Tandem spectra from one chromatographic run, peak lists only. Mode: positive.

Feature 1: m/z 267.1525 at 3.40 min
mz,rel. int. %
116.019,12
119.079,10
122.067,11
123.078,12
135.079,17
138.066,16
150.033,12
151.077,24
161.060,11
161.101,12
163.074,11
164.081,13
165.054,12
165.092,12
166.059,14
166.098,18
175.076,14
177.095,13
178.101,15
179.106,12
180.078,26
188.080,12
189.089,16
191.104,20
192.078,14
200.087,12
205.078,14
210.087,16
221.081,26
222.086,13
233.091,11
235.090,14
247.107,19
249.071,11
265.143,24
267.156,100

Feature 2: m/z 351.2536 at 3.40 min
mz,rel. int. %
99.043,35
119.085,32
138.113,39
141.113,39
151.113,29
155.039,29
169.083,31
178.019,29
178.067,35
181.064,29
204.151,31
205.087,32
233.088,29
234.191,29
235.087,67
244.131,33
247.026,33
249.133,39
267.062,32
269.093,32
288.129,35
289.133,33
290.114,31
293.133,35
307.138,80
308.158,32
317.140,32
326.182,33
331.167,32
333.128,31
333.205,48
334.166,31
337.113,33
349.118,31
349.162,100
349.198,92

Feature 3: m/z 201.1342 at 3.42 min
mz,rel. int. %
96.937,3
99.044,3
101.059,28
109.099,3
110.081,3
111.044,100
112.047,6
117.938,3
119.053,3
119.988,4
121.068,5
121.096,3
125.055,3
127.006,3
128.059,4
129.053,59
129.085,3
130.059,5
137.131,3
139.044,3
147.066,6
150.047,3
154.078,3
155.106,4
159.967,3
165.093,3
166.133,3
167.106,3
170.103,3
172.077,3
173.048,3
182.058,4
183.102,10
183.959,3
184.101,3
184.167,3

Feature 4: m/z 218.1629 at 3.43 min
mz,rel. int. %
98.098,2
101.059,5
101.116,2
105.032,2
111.043,14
112.048,2
121.064,2
123.036,3
127.005,2
129.054,21
137.094,5
139.007,2
143.032,2
147.064,2
149.070,3
155.069,2
156.061,3
156.111,2
165.088,3
167.126,2
177.043,3
183.103,11
184.108,2
184.156,2
193.065,2
194.080,2
195.949,3
196.082,2
198.064,2
199.157,2
201.112,100
201.175,3
201.241,3
202.117,11
203.031,2
203.118,2

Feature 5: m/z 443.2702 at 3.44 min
mz,rel. int. %
96.049,7
106.073,6
109.067,7
113.025,9
126.141,7
136.080,8
141.070,7
143.027,8
143.094,7
144.109,7
153.061,7
160.990,7
163.113,7
180.081,7
182.060,7
191.038,6
195.029,6
197.011,7
231.144,7
233.075,23
234.083,8
249.152,6
257.015,9
272.151,7
278.140,8
285.091,6
287.185,7
303.152,6
307.150,7
329.115,100
330.118,9
331.114,9
332.118,6
344.180,9
417.126,6
425.211,7

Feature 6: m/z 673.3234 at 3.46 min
mz,rel. int. %
91.055,9
93.032,6
105.037,9
107.083,6
109.028,6
115.053,5
120.082,7
121.066,7
125.058,11
137.058,14
151.039,100
153.055,6
155.066,10
169.051,21
181.048,51
195.058,5
199.059,7
199.090,8
242.079,5
265.139,6
277.069,8
293.166,5
295.083,11
313.090,60
313.144,6
314.095,23
327.160,6
328.166,7
331.157,12
343.103,10
344.106,6
349.200,6
363.176,7
411.184,6
469.242,6
489.275,6

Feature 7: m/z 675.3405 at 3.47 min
mz,rel. int. %
105.032,7
123.079,7
131.086,7
133.064,8
133.101,6
137.059,16
151.039,93
151.078,10
152.040,9
163.073,23
169.049,25
181.047,26
189.089,7
221.118,9
278.076,9
295.084,11
295.133,10
297.116,8
313.092,100
314.098,15
320.199,6
327.156,28
329.144,9
331.158,8
333.167,8
336.181,6
337.105,35
343.102,14
363.178,7
365.134,71
366.141,6
374.209,6
415.231,9
518.713,7
606.385,7
672.263,6

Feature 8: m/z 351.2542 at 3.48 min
mz,rel. int. %
95.083,20
110.035,30
111.076,19
123.076,22
130.074,22
133.061,22
139.070,22
145.017,24
149.089,25
151.072,22
153.130,19
155.109,20
173.046,26
177.161,22
179.106,22
189.050,23
196.055,20
196.094,24
203.082,20
219.023,21
228.139,22
241.108,23
256.130,23
261.143,20
267.212,22
270.720,20
277.080,24
289.129,20
291.215,21
295.151,20
305.139,24
308.898,20
313.169,22
315.234,29
334.148,23
349.197,100

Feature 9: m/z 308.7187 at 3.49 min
mz,rel. int. %
116.016,6
121.101,7
131.086,5
133.100,5
135.080,5
135.115,8
145.060,7
145.106,5
162.022,30
163.116,5
179.049,13
213.111,5
220.166,100
221.170,6
240.131,5
249.105,5
251.102,5
257.172,35
273.184,5
275.190,7
279.143,5
291.199,8
292.175,6
293.168,5
293.211,7
299.678,11
300.177,22
300.685,17
301.180,11
307.154,13
307.188,14

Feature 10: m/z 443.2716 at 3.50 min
mz,rel. int. %
105.068,10
111.029,9
116.015,10
116.037,7
117.071,7
141.037,9
160.043,7
162.021,6
192.097,6
193.121,7
194.996,6
226.091,6
233.078,23
234.075,7
235.023,6
249.182,10
251.165,8
255.157,10
265.106,6
269.138,6
271.100,6
291.049,6
293.218,7
313.116,9
328.138,6
329.115,34
330.110,12
331.130,100
332.133,23
367.113,7
399.197,6
409.220,6
411.252,7
427.222,8
441.266,6
443.271,15

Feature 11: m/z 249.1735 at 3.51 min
mz,rel. int. %
101.060,58
105.033,97
120.053,61
123.997,67
125.096,67
129.051,61
135.077,100
149.051,64
150.108,61
153.090,61
158.104,67
160.085,70
161.101,70
163.146,76
165.120,61
167.068,70
172.072,73
176.001,61
176.062,61
179.050,61
184.100,61
184.157,70
185.032,64
189.119,67
190.124,64
191.106,70
191.142,64
197.103,67
201.157,64
202.083,58
211.058,79
215.089,67
215.124,64
227.096,76
230.039,61
247.088,100

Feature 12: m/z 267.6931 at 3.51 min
mz,rel. int. %
101.112,28
106.085,49
121.101,30
122.024,29
129.054,26
155.033,26
162.022,80
163.146,26
164.022,28
170.054,48
182.128,34
184.162,35
188.109,34
191.117,28
200.104,28
205.087,45
216.154,93
221.061,26
221.157,26
233.122,33
233.151,30
237.088,29
243.101,40
244.156,28
248.133,41
249.154,100
250.146,29
258.097,29
258.138,37
259.157,60
265.143,46

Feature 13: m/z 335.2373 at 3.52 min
mz,rel. int. %
97.103,2
105.035,2
109.058,1
116.015,7
117.071,1
125.104,1
139.115,1
144.012,11
149.060,3
150.063,6
157.161,2
162.022,100
163.025,5
164.019,5
179.047,3
215.145,12
216.148,3
227.030,1
228.861,1
232.173,1
235.105,1
264.117,1
300.150,2
318.173,23
319.178,6
320.174,2
333.167,1

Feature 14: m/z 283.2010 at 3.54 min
mz,rel. int. %
102.053,4
103.054,4
105.069,2
107.009,2
107.049,100
108.052,9
121.066,4
129.064,7
129.121,2
130.049,21
133.062,7
139.111,9
147.078,17
147.153,2
156.138,6
156.994,2
171.118,2
173.092,4
178.903,3
189.127,15
190.131,3
197.164,2
203.056,2
225.135,2
226.123,3
234.149,2
238.143,3
240.157,3
242.095,2
245.109,3
247.141,2
263.165,2
265.074,3
267.174,3
268.152,10
269.165,3

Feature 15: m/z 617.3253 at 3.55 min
mz,rel. int. %
98.976,31
99.043,22
105.033,26
108.049,23
129.071,25
133.098,22
145.063,23
145.103,22
160.000,24
162.018,36
163.024,23
165.056,24
171.082,25
231.144,24
267.084,23
285.177,72
289.177,25
301.069,23
303.123,24
309.183,23
317.138,27
321.146,23
321.188,27
331.196,32
335.200,100
337.102,24
351.184,24
422.184,27
442.154,25
493.723,27
494.294,25
583.679,24
614.236,34
614.524,25
614.753,58
615.275,37

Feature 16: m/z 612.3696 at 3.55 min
mz,rel. int. %
97.029,10
107.048,24
110.076,6
115.040,17
131.049,11
133.050,28
149.092,6
150.075,9
162.114,6
185.126,6
189.124,12
191.114,7
259.078,8
283.168,100
284.175,18
285.190,11
295.101,19
301.181,12
307.168,37
308.165,7
309.173,12
317.114,11
319.676,7
325.181,9
340.854,7
349.180,16
361.187,9
373.181,15
379.191,13
405.249,7
409.201,11
433.220,10
459.214,8
478.208,8
483.960,6
610.323,8

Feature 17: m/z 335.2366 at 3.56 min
mz,rel. int. %
106.036,2
107.049,4
116.016,7
120.123,2
137.014,2
144.011,18
145.009,2
146.057,2
149.060,10
150.065,7
151.067,2
162.022,100
163.023,5
164.019,4
170.036,2
171.139,4
179.050,3
189.095,3
193.118,4
194.125,3
206.116,2
215.146,8
225.144,2
231.014,3
231.178,2
259.176,2
260.089,2
263.210,2
286.280,2
314.677,3
317.111,6
318.174,26
319.172,6
333.129,3
333.167,4
333.246,19

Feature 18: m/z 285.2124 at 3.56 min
mz,rel. int. %
105.074,8
107.049,75
108.053,8
129.066,20
130.049,100
131.053,22
139.042,8
139.114,21
141.179,7
147.076,83
156.137,22
171.119,11
175.110,10
184.154,8
185.064,7
189.128,13
190.131,10
195.076,7
200.886,7
206.113,8
206.187,7
223.140,7
224.104,7
231.135,7
232.088,7
239.180,8
240.157,10
247.134,12
248.211,8
251.155,10
267.172,9
268.155,14
269.165,10
273.123,9
279.113,7
283.161,17

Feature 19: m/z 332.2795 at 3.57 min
mz,rel. int. %
99.041,5
99.055,6
105.034,17
116.018,5
121.094,5
133.105,6
139.007,6
149.059,100
150.066,5
160.040,5
160.080,5
162.021,40
169.155,5
181.041,5
195.043,5
199.943,5
217.091,5
241.112,5
251.165,5
255.157,14
256.166,6
263.865,6
267.072,5
273.166,8
284.785,5
289.220,5
295.158,5
295.188,8
297.159,7
298.102,7
313.164,8
314.163,9
314.208,5
316.149,5
318.174,18
330.180,5

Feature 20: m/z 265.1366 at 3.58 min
mz,rel. int. %
102.045,8
115.054,20
116.016,28
117.070,5
127.055,4
128.061,7
130.041,6
144.012,12
144.103,5
145.065,6
145.103,5
155.063,4
162.021,20
173.059,58
174.061,8
187.073,5
190.062,28
191.065,8
195.175,5
203.068,12
205.085,100
206.089,13
207.095,5
207.148,4
209.150,4
214.163,14
216.150,64
217.086,42
218.092,5
219.097,6
223.092,5
235.096,7
247.094,4
258.168,7
263.126,8
265.136,13

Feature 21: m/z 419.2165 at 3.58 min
mz,rel. int. %
115.054,29
117.070,16
144.056,8
145.064,26
152.044,7
155.061,9
156.057,14
162.023,7
167.069,35
168.075,8
173.060,33
175.071,7
190.062,28
203.076,11
205.086,100
206.086,22
207.064,7
208.049,8
217.085,44
223.094,10
233.059,7
235.097,44
247.097,25
261.092,7
265.105,40
266.111,7
269.079,8
293.076,7
315.081,8
319.098,7
330.109,31
331.117,15
351.124,11
352.123,8
383.151,27
401.161,25

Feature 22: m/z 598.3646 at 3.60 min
mz,rel. int. %
97.104,6
105.068,6
124.999,20
129.112,7
155.084,6
169.130,7
179.067,8
184.073,100
185.076,17
191.109,6
194.078,6
211.105,7
233.131,6
239.817,6
265.137,9
267.143,8
280.170,6
304.858,7
327.714,7
337.113,16
339.133,9
345.240,6
350.174,11
390.167,7
412.042,6
412.247,8
419.928,6
437.659,6
450.273,7
463.994,7
493.317,7
537.085,6
537.804,6
557.860,6
595.342,9
596.312,6

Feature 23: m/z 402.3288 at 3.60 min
mz,rel. int. %
95.089,8
96.088,6
107.085,6
115.112,6
118.053,6
122.105,6
123.096,6
135.120,6
145.063,6
145.101,7
149.058,6
158.027,6
172.962,7
184.156,6
193.121,6
195.059,7
210.086,6
220.104,6
224.083,6
225.126,6
245.195,6
265.052,7
265.074,6
268.142,6
271.082,6
278.024,8
303.139,6
347.215,6
349.201,11
350.201,9
366.191,6
367.210,9
380.714,7
383.147,12
400.207,8
400.269,100

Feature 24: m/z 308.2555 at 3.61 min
mz,rel. int. %
109.095,46
116.015,93
121.101,64
125.002,45
131.044,45
136.078,71
143.096,48
149.094,70
162.022,100
162.113,70
179.136,54
180.105,46
192.142,48
207.098,63
211.163,80
212.168,46
221.173,86
229.030,55
238.200,46
243.213,43
245.123,54
249.180,52
259.148,45
279.229,55
286.194,45
289.219,75
291.158,55
291.196,66
300.216,54

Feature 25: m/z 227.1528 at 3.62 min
mz,rel. int. %
95.085,11
99.044,13
105.032,11
105.073,14
107.049,13
109.100,26
110.108,13
115.051,21
117.072,13
119.092,13
121.070,13
121.098,21
125.108,14
126.069,11
127.073,20
127.102,12
135.117,22
145.017,12
145.104,11
149.060,100
150.065,12
152.054,12
157.054,12
163.111,90
169.119,11
173.094,13
181.053,12
181.120,69
182.121,18
200.042,12
209.116,75
209.150,23
211.124,12
211.165,13
217.085,15
225.111,11

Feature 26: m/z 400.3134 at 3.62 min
mz,rel. int. %
98.885,50
105.031,57
119.083,57
122.035,52
125.024,55
147.040,55
171.119,52
181.123,64
197.158,60
211.101,52
211.142,64
219.140,62
223.096,67
233.078,100
239.048,60
240.176,55
241.106,64
251.105,67
255.071,83
275.089,55
282.137,60
287.142,60
290.023,60
308.221,55
315.072,55
318.118,52
323.188,57
331.157,55
345.292,55
347.185,52
349.194,57
352.847,52
353.172,52
371.219,60
381.159,57
394.259,55

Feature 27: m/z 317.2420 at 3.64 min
mz,rel. int. %
91.049,3
95.086,3
101.070,7
105.034,13
123.045,3
129.065,13
130.050,98
131.051,6
132.059,4
135.117,10
136.125,3
147.076,38
148.078,6
148.932,3
149.060,100
150.063,14
153.128,20
170.154,10
173.051,5
184.127,4
188.164,16
189.086,3
219.090,3
231.101,3
233.125,5
258.141,3
265.172,4
272.184,5
281.188,4
282.169,30
283.168,7
284.114,3
299.197,10
300.194,5
301.200,3
315.143,5

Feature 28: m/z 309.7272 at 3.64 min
mz,rel. int. %
95.048,11
106.075,12
116.017,18
121.104,12
143.112,12
144.116,12
149.102,11
151.038,13
162.024,38
165.123,13
179.047,12
199.146,17
205.116,12
211.074,12
211.107,11
212.142,11
221.174,100
223.170,11
241.121,11
254.088,15
256.184,11
258.181,37
280.162,14
290.161,11
291.192,16
292.126,11
293.159,11
293.206,26
295.192,19
301.170,30
302.119,11
302.177,11
307.184,17
307.230,11
308.220,11

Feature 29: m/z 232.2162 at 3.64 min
mz,rel. int. %
105.035,100
106.084,74
125.107,58
127.109,56
157.103,63
161.101,49
167.065,51
170.934,47
175.116,47
175.156,65
177.132,67
180.073,60
182.074,63
184.149,51
187.076,37
193.121,44
195.142,51
197.150,49
202.108,49
203.073,44
205.081,44
209.055,47
213.041,44
213.111,60
217.110,44
222.977,47

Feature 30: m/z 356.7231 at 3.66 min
mz,rel. int. %
85.029,9
104.107,48
111.084,15
116.015,10
119.086,13
121.101,14
124.046,10
147.045,9
151.076,12
162.024,14
163.073,42
166.067,9
179.048,21
184.073,100
185.078,10
208.119,9
227.129,9
244.212,10
258.112,12
266.095,12
268.163,39
269.176,9
277.143,9
305.167,23
307.099,10
323.177,11
324.135,9
325.211,12
339.123,12
343.159,12
345.668,10
347.680,16
348.173,29
348.681,14
355.164,13

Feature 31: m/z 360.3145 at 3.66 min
mz,rel. int. %
93.066,7
104.107,13
105.034,33
105.056,6
105.070,7
109.099,7
119.053,6
125.099,7
135.011,6
139.035,6
142.080,7
143.103,6
163.075,100
163.141,6
164.081,16
175.151,8
183.068,6
184.073,6
210.155,8
223.164,6
227.168,7
238.148,6
240.170,8
251.124,6
274.136,6
282.090,6
283.066,6
283.189,22
284.198,13
285.188,6
307.194,6
325.203,6
344.190,10
344.978,7
350.182,6
350.945,6

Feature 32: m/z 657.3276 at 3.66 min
mz,rel. int. %
107.050,6
131.046,6
134.953,4
136.087,4
149.059,9
157.064,5
167.087,7
173.161,4
181.049,100
182.052,10
199.059,5
238.124,4
283.081,5
297.150,6
297.189,5
298.150,6
301.097,6
304.184,8
315.166,5
321.148,5
339.160,7
343.101,51
344.105,16
350.208,7
351.191,4
351.217,4
358.155,4
365.137,7
383.220,4
415.145,8
436.774,5
557.997,5
567.633,4
574.832,4
580.346,6
655.291,8

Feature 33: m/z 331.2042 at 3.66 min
mz,rel. int. %
101.919,4
105.033,9
109.069,5
139.048,6
143.106,5
148.127,5
148.946,4
149.060,100
150.060,10
155.084,4
155.185,4
193.159,5
211.081,4
217.076,4
225.138,4
226.120,4
254.161,5
262.140,5
275.195,10
278.190,4
279.195,13
280.197,5
293.211,4
296.187,5
297.206,13
298.202,11
311.218,15
312.160,4
312.224,5
313.169,4
315.123,11
317.193,6
322.164,8
323.148,5
328.678,5
329.068,5

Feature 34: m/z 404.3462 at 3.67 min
mz,rel. int. %
105.072,86
107.087,66
115.052,71
123.085,69
143.104,74
145.051,63
149.060,69
165.160,63
168.064,63
181.083,66
189.124,71
189.171,63
198.103,63
207.136,71
211.136,63
216.119,71
219.061,97
221.120,63
223.096,63
238.185,63
239.088,100
239.119,71
241.205,63
249.118,63
262.124,66
281.173,71
315.237,94
322.659,69
327.214,66
337.197,77
350.256,71
357.158,74
363.150,66
369.182,83
371.221,71
385.174,71

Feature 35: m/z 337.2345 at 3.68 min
mz,rel. int. %
107.054,46
112.082,42
114.107,40
119.086,54
123.118,38
135.113,38
151.076,42
152.078,52
153.127,58
162.102,48
166.075,46
173.122,40
189.064,78
195.107,42
201.188,44
214.177,44
218.887,52
219.129,46
231.138,46
233.122,48
235.130,42
245.133,44
246.117,62
256.136,40
276.065,42
276.201,50
279.734,46
283.207,40
293.204,52
299.102,44
321.203,42
321.260,46
322.259,48
335.155,86
335.185,100
335.225,78

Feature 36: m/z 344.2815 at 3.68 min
mz,rel. int. %
105.033,38
108.019,6
114.090,6
115.003,6
123.074,6
129.072,6
133.096,6
145.096,6
149.133,6
150.098,6
151.111,6
153.092,6
155.108,16
163.075,100
164.077,21
165.083,6
175.061,6
178.062,6
179.071,6
181.057,6
183.138,11
191.145,6
199.056,6
227.163,6
228.852,6
230.057,7
247.079,6
267.114,6
269.723,8
271.152,7
273.188,6
275.198,7
279.176,6
282.084,6
293.177,8
307.187,14

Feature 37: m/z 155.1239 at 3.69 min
mz,rel. int. %
91.056,16
93.070,10
95.051,10
95.085,100
96.087,24
97.029,9
99.044,18
99.078,14
101.060,24
107.050,9
107.088,9
108.091,9
109.063,12
109.100,100
110.069,9
110.103,13
111.080,8
113.061,24
113.096,10
113.966,11
114.060,11
116.976,18
117.069,8
118.077,9
119.085,32
120.095,9
124.036,10
125.060,9
126.899,8
127.111,42
133.052,9
135.076,9
137.096,82
138.101,12
139.004,8
142.061,8

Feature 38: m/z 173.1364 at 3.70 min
mz,rel. int. %
91.051,6
95.087,14
96.090,7
99.043,4
99.080,3
101.061,12
106.992,4
107.082,4
109.067,4
109.102,36
110.101,3
113.060,9
117.070,4
119.085,19
127.112,14
128.111,4
137.095,28
138.102,3
139.082,4
147.120,3
153.090,5
155.064,3
155.106,100
156.108,26
157.026,3
157.112,8
165.056,4
171.109,3
173.137,4

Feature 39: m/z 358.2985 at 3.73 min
mz,rel. int. %
95.089,5
98.974,5
104.107,5
105.033,34
107.083,5
110.062,6
118.010,5
124.999,6
147.121,6
151.146,17
155.074,5
161.136,9
162.019,13
163.075,100
164.078,12
169.155,5
172.045,5
179.048,8
179.143,9
184.072,19
197.152,8
205.061,5
214.029,5
227.111,5
228.185,5
246.071,5
250.151,6
253.196,6
288.237,7
299.187,12
319.175,5
325.199,6
326.212,5
329.099,12
333.128,5
333.246,5

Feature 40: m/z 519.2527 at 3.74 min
mz,rel. int. %
109.063,55
110.971,69
133.025,60
167.091,55
171.111,52
198.151,57
204.086,52
209.153,52
215.124,52
222.073,67
224.104,64
225.977,52
247.060,62
252.139,64
253.103,55
274.031,64
290.027,67
299.229,55
300.193,55
306.175,55
320.116,52
321.152,60
327.656,57
328.089,98
330.090,62
409.290,67
409.394,55
419.106,62
419.692,69
420.218,60
422.148,55
502.206,57
503.185,55
516.278,100
517.267,76
517.319,57

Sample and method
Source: Homo sapiens
Mass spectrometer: maXis
Material: skin swab
Dataset: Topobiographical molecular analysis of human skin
